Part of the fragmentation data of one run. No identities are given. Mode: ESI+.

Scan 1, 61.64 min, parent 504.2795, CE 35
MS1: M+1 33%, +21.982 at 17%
<pre>
184.074;32
193.180;34
242.801;23
243.958;19
283.059;21
287.179;24
309.270;26
310.005;23
317.326;37
323.175;18
377.845;42
390.322;34
405.900;20
422.318;28
423.224;26
429.749;41
440.845;45
458.152;40
462.346;19
464.456;24
469.077;61
475.891;24
482.389;24
483.812;18
485.945;100
486.858;56
487.797;60
495.301;42
</pre>

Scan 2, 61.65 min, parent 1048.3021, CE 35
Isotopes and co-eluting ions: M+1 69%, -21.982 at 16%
<pre>
310.042;26
578.470;25
705.250;22
739.446;17
740.579;40
763.267;39
776.673;18
779.000;10
781.349;41
868.856;33
885.331;100
887.279;31
896.935;10
900.615;10
901.349;32
919.313;16
931.588;16
936.559;15
967.667;17
978.110;40
994.231;16
998.042;14
1024.201;52
1030.229;14
1031.401;53
</pre>

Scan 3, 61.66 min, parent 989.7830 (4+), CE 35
<pre>
775.109;29
775.965;21
803.968;20
859.566;19
860.296;35
861.085;15
905.144;46
905.947;82
908.998;48
910.097;75
1067.776;72
1068.565;79
1069.226;100
1070.572;30
1117.755;97
1118.709;75
1141.246;14
1174.423;45
1175.114;16
1175.970;14
1202.841;96
1203.675;53
1204.391;25
1238.464;18
1239.501;14
1240.419;30
1357.337;53
1358.284;34
</pre>

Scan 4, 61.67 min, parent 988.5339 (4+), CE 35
<pre>
745.230;21
775.312;16
802.785;31
808.316;12
826.229;44
859.437;33
860.209;15
903.491;15
904.773;79
909.059;48
910.793;14
937.701;13
938.334;36
970.393;53
1067.194;76
1067.943;49
1069.530;19
1116.746;100
1117.474;45
1139.305;20
1173.359;29
1174.119;34
1201.795;98
1202.632;47
1220.444;12
1238.191;63
1356.326;39
1357.204;19
</pre>

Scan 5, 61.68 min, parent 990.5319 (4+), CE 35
<pre>
775.540;25
803.716;11
860.302;19
861.171;22
862.031;8
905.718;18
906.365;59
907.520;8
910.122;53
910.910;13
939.544;8
1068.325;25
1069.135;28
1069.783;100
1071.892;11
1118.053;19
1118.839;58
1119.581;30
1175.079;28
1176.272;14
1203.329;50
1204.136;66
1204.877;38
1240.482;17
1241.415;11
1253.978;8
1357.769;8
1358.983;45
</pre>

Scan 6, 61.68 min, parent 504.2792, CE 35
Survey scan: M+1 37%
<pre>
175.017;7
196.996;21
203.156;8
228.227;12
255.036;14
258.265;8
261.225;13
270.102;16
270.918;17
284.165;15
289.275;8
293.206;9
295.091;11
299.260;12
311.287;10
361.386;9
372.353;12
379.297;33
382.343;14
385.348;14
404.069;13
439.821;30
468.789;10
469.503;22
473.683;25
474.663;17
485.907;100
487.328;70
</pre>

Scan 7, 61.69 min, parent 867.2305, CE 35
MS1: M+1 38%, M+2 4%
<pre>
420.252;23
447.490;34
449.116;18
450.982;38
519.296;37
669.808;43
685.764;45
704.219;26
705.631;21
706.695;59
721.058;18
733.176;17
734.606;40
824.305;19
841.389;62
850.257;100
</pre>

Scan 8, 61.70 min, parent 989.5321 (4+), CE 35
<pre>
774.347;13
775.195;20
803.014;12
804.003;13
859.476;23
860.502;20
905.466;65
906.439;10
908.915;22
909.645;36
910.372;13
1067.523;33
1068.308;100
1069.206;35
1117.383;54
1118.209;52
1119.071;12
1141.501;9
1173.918;24
1174.633;27
1201.862;19
1202.549;47
1203.268;65
1238.483;17
1239.645;11
1240.441;15
1357.448;45
1358.340;15
</pre>

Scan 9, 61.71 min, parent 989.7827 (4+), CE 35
<pre>
774.432;13
775.267;18
803.697;13
859.642;24
860.533;23
905.116;32
905.719;45
906.379;20
909.120;35
910.037;40
910.877;11
1067.374;18
1068.367;100
1069.212;60
1070.200;14
1116.860;10
1117.844;78
1118.837;32
1174.451;18
1175.192;14
1202.518;36
1203.167;45
1203.874;55
1238.547;18
1240.441;22
1357.538;29
1358.208;21
1358.911;13
</pre>

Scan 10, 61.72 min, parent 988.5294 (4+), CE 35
<pre>
725.199;13
743.322;10
774.325;41
803.030;51
804.070;18
826.527;32
859.418;55
902.390;13
904.842;52
909.008;54
909.846;15
930.608;10
970.302;16
975.671;10
1067.099;65
1067.899;60
1116.637;100
1117.544;38
1139.496;22
1173.699;48
1201.454;45
1202.209;46
1220.634;21
1238.597;15
1239.385;13
1356.270;22
1357.384;25
1470.017;11
</pre>

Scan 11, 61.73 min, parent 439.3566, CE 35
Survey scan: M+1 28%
<pre>
191.200;100
203.196;38
217.145;12
231.210;7
245.152;11
247.244;9
249.104;12
261.044;5
301.301;5
315.294;4
355.185;5
393.384;30
421.175;22
</pre>

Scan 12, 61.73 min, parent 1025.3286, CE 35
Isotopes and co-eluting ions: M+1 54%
<pre>
315.062;11
323.079;5
349.184;11
433.368;11
470.937;7
511.394;5
519.066;100
561.107;10
564.367;6
577.567;5
613.290;34
737.095;4
740.862;7
741.467;20
758.505;9
777.197;41
825.395;10
843.277;7
861.021;18
862.717;6
877.197;5
900.760;9
910.112;12
920.687;9
921.783;4
996.479;6
1007.154;7
</pre>

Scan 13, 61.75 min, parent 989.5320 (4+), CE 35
<pre>
774.526;16
775.349;16
859.621;19
860.321;19
905.125;36
905.876;50
909.212;43
909.945;41
910.660;17
938.322;15
1067.479;33
1068.085;53
1068.717;100
1069.694;12
1070.810;15
1117.012;26
1117.788;80
1118.781;36
1174.174;32
1175.173;12
1201.892;18
1202.971;71
1203.600;18
1238.563;17
1239.735;14
1240.638;14
1356.965;17
1357.837;33
</pre>

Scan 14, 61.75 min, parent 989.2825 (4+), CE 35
<pre>
725.290;6
774.561;14
775.316;10
803.053;19
804.018;10
859.294;28
860.364;18
905.068;44
905.756;27
908.998;46
910.069;44
1067.383;37
1068.207;78
1069.107;34
1070.075;16
1116.582;12
1117.758;100
1174.208;34
1175.219;9
1201.956;18
1202.661;41
1203.357;25
1220.452;9
1238.420;20
1239.347;11
1240.355;14
1356.530;17
1357.547;30
</pre>

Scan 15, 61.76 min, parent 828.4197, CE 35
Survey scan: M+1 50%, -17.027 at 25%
<pre>
253.127;23
314.377;8
325.073;22
369.802;12
386.440;36
396.004;8
406.402;24
426.243;8
433.466;9
453.360;22
454.322;16
468.992;56
486.343;11
502.320;10
513.303;11
517.067;10
615.266;100
616.495;91
623.291;32
663.522;12
683.359;13
746.257;31
770.339;9
783.577;19
793.234;18
796.182;23
809.797;18
811.187;13
</pre>

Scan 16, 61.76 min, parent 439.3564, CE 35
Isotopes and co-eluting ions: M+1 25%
<pre>
132.986;5
191.075;100
201.089;7
203.130;33
205.169;9
217.215;15
249.071;12
311.034;4
315.254;7
327.248;4
355.331;5
381.333;5
393.399;34
421.283;20
</pre>

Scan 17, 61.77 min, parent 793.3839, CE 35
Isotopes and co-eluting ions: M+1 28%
<pre>
265.188;9
287.090;8
291.173;11
292.935;12
307.089;39
323.191;16
341.163;30
349.348;8
359.266;8
377.159;22
391.365;10
415.385;100
433.189;54
451.134;77
468.533;8
469.218;39
573.141;7
605.421;8
613.311;8
622.035;11
622.895;12
627.269;10
631.133;24
680.134;20
680.893;18
742.878;8
770.780;14
775.148;14
</pre>

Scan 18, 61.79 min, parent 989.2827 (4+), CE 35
<pre>
774.573;18
775.419;10
859.501;20
860.552;14
904.467;8
905.247;41
906.082;10
909.033;31
909.858;28
1066.923;20
1067.536;17
1068.254;100
1069.239;14
1070.464;10
1116.885;22
1117.718;42
1118.560;18
1173.281;9
1174.324;17
1201.622;18
1202.771;74
1203.704;18
1220.535;7
1238.438;13
1240.243;12
1356.258;7
1357.120;19
1357.919;23
</pre>

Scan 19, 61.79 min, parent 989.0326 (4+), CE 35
<pre>
774.423;22
775.239;10
802.794;15
803.984;11
859.546;34
905.026;57
905.685;31
908.812;51
909.585;44
910.377;13
938.204;10
1067.017;56
1067.904;100
1068.625;40
1070.257;13
1116.881;66
1117.755;71
1119.013;12
1173.309;22
1174.347;26
1201.797;51
1202.735;80
1203.661;10
1220.471;10
1238.521;23
1251.975;11
1356.556;38
1357.463;39
</pre>

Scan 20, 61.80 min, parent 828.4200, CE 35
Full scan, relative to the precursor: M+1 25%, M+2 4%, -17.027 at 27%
<pre>
271.248;16
307.066;27
325.083;61
437.337;23
465.354;23
469.331;60
509.208;15
564.292;23
612.608;19
615.473;76
616.391;77
617.608;24
625.893;57
631.350;31
645.719;18
648.082;12
666.243;11
676.159;19
679.686;26
696.241;15
756.106;39
768.585;11
780.003;30
784.521;13
793.267;100
794.580;52
810.003;34
810.653;13
</pre>

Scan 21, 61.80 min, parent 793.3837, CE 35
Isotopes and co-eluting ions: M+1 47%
<pre>
230.879;11
251.172;8
254.991;8
273.236;10
275.060;11
277.249;8
287.184;10
305.355;10
307.293;97
323.395;12
341.205;16
347.396;18
349.224;27
359.377;14
361.319;8
391.281;41
397.244;12
403.393;17
415.166;52
433.215;100
451.303;76
469.259;60
565.122;10
613.059;33
680.397;9
758.189;16
774.773;15
775.449;14
</pre>

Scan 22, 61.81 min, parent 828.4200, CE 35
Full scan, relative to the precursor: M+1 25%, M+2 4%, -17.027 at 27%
<pre>
301.264;100
322.981;24
333.051;21
389.167;11
469.196;19
470.275;45
487.968;31
519.118;18
581.354;24
615.050;16
616.486;35
617.539;56
618.402;12
640.419;29
649.767;22
657.294;13
667.421;22
693.398;18
697.308;12
735.776;15
742.939;12
743.593;18
777.593;21
788.829;40
792.558;13
793.557;68
811.331;68
812.148;12
</pre>

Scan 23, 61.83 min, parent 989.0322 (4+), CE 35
<pre>
506.547;9
774.203;13
774.969;10
802.967;25
859.470;42
860.543;16
904.881;55
905.572;35
908.901;50
909.828;41
994.378;9
1067.380;93
1068.102;52
1068.761;62
1116.706;68
1117.781;75
1173.722;38
1174.703;16
1201.651;35
1202.518;100
1203.371;22
1220.460;8
1221.674;10
1238.447;27
1239.452;11
1240.445;15
1356.492;16
1357.299;42
</pre>

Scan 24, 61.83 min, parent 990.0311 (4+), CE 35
<pre>
775.524;21
803.636;13
860.230;34
861.107;13
905.771;54
906.513;30
908.891;14
909.747;41
910.445;39
1068.315;98
1069.258;100
1070.202;20
1071.100;10
1117.510;19
1118.491;80
1119.496;16
1173.878;10
1174.806;34
1175.813;19
1202.837;72
1203.843;67
1204.598;19
1222.430;9
1238.483;10
1240.479;22
1357.199;12
1358.005;35
1358.860;21
</pre>

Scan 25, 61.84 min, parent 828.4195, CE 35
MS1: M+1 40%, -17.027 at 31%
<pre>
257.761;6
301.069;100
326.061;20
433.103;10
449.272;26
469.273;6
470.279;35
477.120;11
518.915;8
563.119;19
616.894;20
653.310;4
657.333;6
667.256;12
679.507;8
696.844;12
698.887;5
747.786;13
765.297;15
767.730;5
783.318;6
785.668;7
793.931;24
810.983;9
811.727;22
812.507;16
</pre>

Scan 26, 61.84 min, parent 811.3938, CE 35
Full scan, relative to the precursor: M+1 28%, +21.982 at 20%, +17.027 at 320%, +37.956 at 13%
<pre>
271.191;13
287.343;12
300.905;42
399.353;12
402.477;7
462.299;8
469.539;26
490.463;11
520.141;17
545.267;66
563.607;15
599.289;100
606.825;18
617.010;25
631.575;32
638.101;46
658.351;12
664.522;28
677.514;54
723.507;22
737.196;14
765.532;21
779.437;16
793.527;46
</pre>

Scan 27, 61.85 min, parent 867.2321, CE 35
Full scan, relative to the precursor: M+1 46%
<pre>
352.128;16
440.877;6
444.875;14
451.216;9
581.724;9
606.578;17
611.643;20
618.660;9
644.560;14
653.298;27
659.246;19
674.034;19
704.483;23
705.337;16
733.389;8
746.684;6
831.231;16
835.477;9
839.392;100
849.535;20
</pre>

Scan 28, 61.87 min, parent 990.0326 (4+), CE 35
<pre>
775.253;13
803.810;13
860.438;25
861.118;9
905.736;46
906.398;33
909.141;26
910.294;52
1067.964;33
1068.575;43
1069.229;100
1070.365;11
1071.156;13
1117.410;23
1118.323;63
1119.252;30
1174.451;20
1175.404;8
1202.756;60
1203.857;62
1204.752;11
1222.125;10
1238.522;11
1240.493;17
1241.473;10
1357.574;23
1358.509;32
1359.455;10
</pre>

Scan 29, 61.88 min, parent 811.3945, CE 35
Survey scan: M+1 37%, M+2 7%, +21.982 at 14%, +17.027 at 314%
<pre>
271.129;49
410.173;27
560.368;24
648.731;77
649.376;100
654.067;82
661.189;29
664.071;47
679.208;42
708.049;93
721.273;62
767.170;33
771.163;27
776.345;44
793.062;69
794.002;80
795.896;51
799.216;22
803.505;29
</pre>

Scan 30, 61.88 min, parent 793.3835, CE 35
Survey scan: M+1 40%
<pre>
234.201;23
260.033;17
275.207;18
307.292;38
323.193;38
341.310;25
342.261;38
349.264;30
350.267;27
360.238;32
387.382;16
391.195;18
392.469;39
415.318;48
416.269;67
417.312;26
433.321;28
434.375;100
435.236;20
451.315;38
452.297;77
470.292;30
579.226;21
606.369;20
614.391;32
617.721;17
722.077;31
775.974;46
</pre>

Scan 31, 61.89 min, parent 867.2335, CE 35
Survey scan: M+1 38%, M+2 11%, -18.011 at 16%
<pre>
279.192;22
289.075;44
306.358;36
308.913;80
345.048;30
348.861;20
434.246;25
441.225;27
469.261;29
473.095;23
520.264;88
551.549;23
605.364;25
649.516;23
666.913;25
685.812;27
704.320;20
705.126;100
706.202;20
712.423;55
715.088;33
732.395;54
778.530;22
779.539;23
793.487;32
817.129;44
847.345;25
849.539;70
</pre>

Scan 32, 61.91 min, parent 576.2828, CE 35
<pre>
395.119;5
429.914;5
430.826;7
494.481;59
495.322;100
558.395;4
</pre>

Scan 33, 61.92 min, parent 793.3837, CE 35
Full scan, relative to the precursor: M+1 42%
<pre>
234.175;18
271.019;12
296.206;17
307.292;37
324.161;18
341.236;13
342.243;27
350.397;25
359.695;16
366.350;12
372.134;17
377.045;13
392.279;20
415.458;69
416.295;72
434.372;100
451.163;67
452.365;79
469.761;24
470.366;40
613.703;21
629.950;13
632.175;12
636.004;31
651.188;19
728.355;21
762.258;25
776.357;40
</pre>

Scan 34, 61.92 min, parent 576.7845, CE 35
<pre>
430.846;5
495.365;100
</pre>

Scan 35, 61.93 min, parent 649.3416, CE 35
<pre>
197.016;7
202.179;11
229.192;8
236.152;7
241.980;27
271.152;51
289.250;8
298.881;10
300.779;8
317.321;7
341.405;7
427.175;9
463.297;8
487.145;35
500.120;31
510.483;10
515.267;10
529.204;12
551.550;17
575.252;6
576.174;14
577.916;7
587.168;21
601.180;8
605.413;20
617.102;34
626.822;14
631.241;100
</pre>

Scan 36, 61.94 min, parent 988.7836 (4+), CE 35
<pre>
725.050;7
774.548;15
803.098;15
859.603;30
899.780;7
904.815;65
905.447;14
908.919;62
909.840;25
938.097;7
1067.306;100
1068.256;50
1070.244;11
1116.506;46
1117.425;45
1118.283;8
1139.278;10
1173.206;14
1174.133;20
1201.883;87
1202.856;53
1220.268;9
1238.606;17
1239.818;9
1240.638;8
1356.642;50
1357.501;19
1448.888;7
</pre>

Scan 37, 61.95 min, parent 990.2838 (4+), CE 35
<pre>
775.208;20
776.006;14
803.753;12
804.638;12
860.640;33
861.514;11
905.936;61
906.807;16
909.259;13
910.147;64
911.049;12
1068.039;28
1068.914;100
1069.792;65
1117.809;33
1118.872;74
1119.924;12
1174.548;16
1175.457;19
1202.951;39
1203.662;34
1204.395;50
1222.470;9
1240.498;19
1241.513;11
1357.632;12
1358.465;42
1359.229;11
</pre>

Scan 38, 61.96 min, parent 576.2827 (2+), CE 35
<pre>
430.862;4
494.591;60
495.316;100
558.582;4
987.506;6
988.409;9
989.436;27
</pre>

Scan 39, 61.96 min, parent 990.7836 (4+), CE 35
<pre>
775.717;29
804.099;21
860.679;40
861.443;28
901.174;11
906.451;82
907.487;21
910.329;48
911.240;36
1068.221;9
1069.331;96
1070.303;100
1071.656;24
1118.839;43
1119.620;79
1120.743;19
1174.897;17
1176.040;32
1177.144;13
1203.798;31
1204.511;97
1205.413;24
1240.400;11
1241.411;31
1242.497;13
1358.583;22
1359.297;54
1360.249;12
</pre>

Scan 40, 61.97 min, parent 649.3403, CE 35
<pre>
235.247;22
269.286;7
271.141;45
331.229;10
368.929;8
407.073;9
414.782;8
426.885;11
434.272;10
441.214;14
462.340;8
477.394;13
502.490;8
530.378;11
535.407;8
536.186;21
557.270;16
559.462;8
563.489;8
575.262;13
586.546;15
599.244;12
603.118;24
605.375;40
617.181;27
621.925;19
631.182;100
632.566;15
</pre>

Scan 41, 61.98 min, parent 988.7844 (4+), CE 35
<pre>
619.916;10
774.224;19
775.128;15
803.534;14
859.364;43
904.885;100
905.855;16
908.741;25
909.779;34
1067.129;77
1068.030;76
1068.679;19
1070.001;20
1116.821;31
1117.726;32
1118.452;10
1139.073;10
1173.281;24
1174.208;12
1201.620;54
1202.766;74
1220.344;17
1221.409;10
1238.436;22
1240.508;11
1252.075;14
1356.501;42
1357.298;30
</pre>

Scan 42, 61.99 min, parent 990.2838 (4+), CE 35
<pre>
775.267;13
776.033;7
803.772;13
804.794;6
860.133;14
860.948;15
905.663;28
906.415;34
909.147;12
909.920;19
910.779;22
1067.960;10
1068.898;77
1069.732;42
1070.590;9
1071.229;7
1117.599;12
1118.387;47
1119.366;33
1174.402;14
1175.295;24
1202.612;10
1203.898;100
1222.569;6
1240.323;14
1241.436;12
1357.870;10
1358.515;32
</pre>

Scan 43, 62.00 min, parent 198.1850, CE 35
<pre>
66.886;17
68.967;50
71.038;16
71.988;24
79.014;25
80.977;59
82.958;100
85.989;21
93.067;47
95.018;56
97.045;81
99.967;35
107.031;67
109.005;11
110.889;52
114.033;30
120.984;61
125.004;18
128.116;32
135.101;12
138.079;11
139.046;12
142.094;10
152.081;10
156.054;22
163.173;11
180.145;48
181.175;15
</pre>

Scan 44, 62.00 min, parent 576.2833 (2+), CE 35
<pre>
395.170;5
430.942;5
495.456;100
558.108;5
989.479;18
990.407;7
</pre>

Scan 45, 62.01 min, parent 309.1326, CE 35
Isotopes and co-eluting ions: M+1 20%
<pre>
118.985;6
146.953;5
199.049;9
203.070;33
211.090;4
212.987;100
216.966;8
229.165;5
245.079;6
255.162;4
263.128;11
273.157;7
291.221;22
</pre>

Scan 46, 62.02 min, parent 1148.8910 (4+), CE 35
<pre>
713.837;13
761.404;6
770.261;19
770.945;10
805.820;8
826.949;9
869.975;6
876.461;43
877.340;11
926.048;34
927.003;8
947.211;6
961.666;81
963.059;7
994.432;9
1301.314;9
1326.899;8
1334.574;62
1335.356;100
1370.467;39
1371.473;10
1419.831;33
1420.768;12
1468.667;7
1469.505;15
1526.403;29
1609.506;10
1610.272;6
</pre>

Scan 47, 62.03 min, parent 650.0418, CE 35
<pre>
198.067;14
221.081;20
271.209;17
297.279;16
389.081;28
445.261;19
456.296;20
464.506;36
469.353;19
479.115;16
493.372;18
515.364;16
525.400;20
540.292;19
559.208;21
561.469;16
564.387;22
575.334;13
590.343;13
600.972;18
604.727;21
613.570;19
614.541;17
616.990;57
626.389;35
631.062;100
632.128;100
635.079;16
</pre>

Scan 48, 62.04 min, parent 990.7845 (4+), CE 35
<pre>
775.434;16
776.594;12
804.633;13
860.152;7
861.177;30
862.231;13
906.386;74
907.559;7
910.307;59
911.220;23
1068.930;35
1070.048;100
1071.273;9
1071.995;9
1118.665;22
1119.350;44
1120.110;22
1175.239;14
1176.275;13
1203.945;45
1204.932;50
1223.528;7
1240.789;13
1241.545;14
1242.434;8
1358.193;9
1359.006;27
1359.983;28
</pre>

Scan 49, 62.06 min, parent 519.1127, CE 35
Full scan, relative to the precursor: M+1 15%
<pre>
271.074;100
433.086;22
</pre>

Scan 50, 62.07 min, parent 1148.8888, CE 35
<pre>
678.694;10
687.574;26
708.817;8
714.105;9
746.648;11
761.486;23
770.576;20
820.306;23
826.791;23
827.552;30
828.791;8
868.471;8
876.603;80
877.366;13
897.058;11
905.479;16
913.393;9
917.570;12
925.835;66
926.453;37
955.295;9
961.699;100
962.581;10
963.430;8
986.296;12
1081.272;13
1097.940;9
1102.873;15
</pre>

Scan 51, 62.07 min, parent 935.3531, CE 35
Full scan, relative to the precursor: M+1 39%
<pre>
271.113;47
403.151;5
433.125;14
519.187;100
669.338;5
687.211;8
917.089;12
</pre>

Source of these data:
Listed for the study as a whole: Petroselinum crispum, blank sample
MS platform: LTQ-FT (Thermo Fisher Scientific)
This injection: treatment: greenhouse grown, 34S labeled; tissue: shoot; cultivar: Paramount; organism: Petroselinum crispum
Data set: LC-MS analysis of parsley
Repository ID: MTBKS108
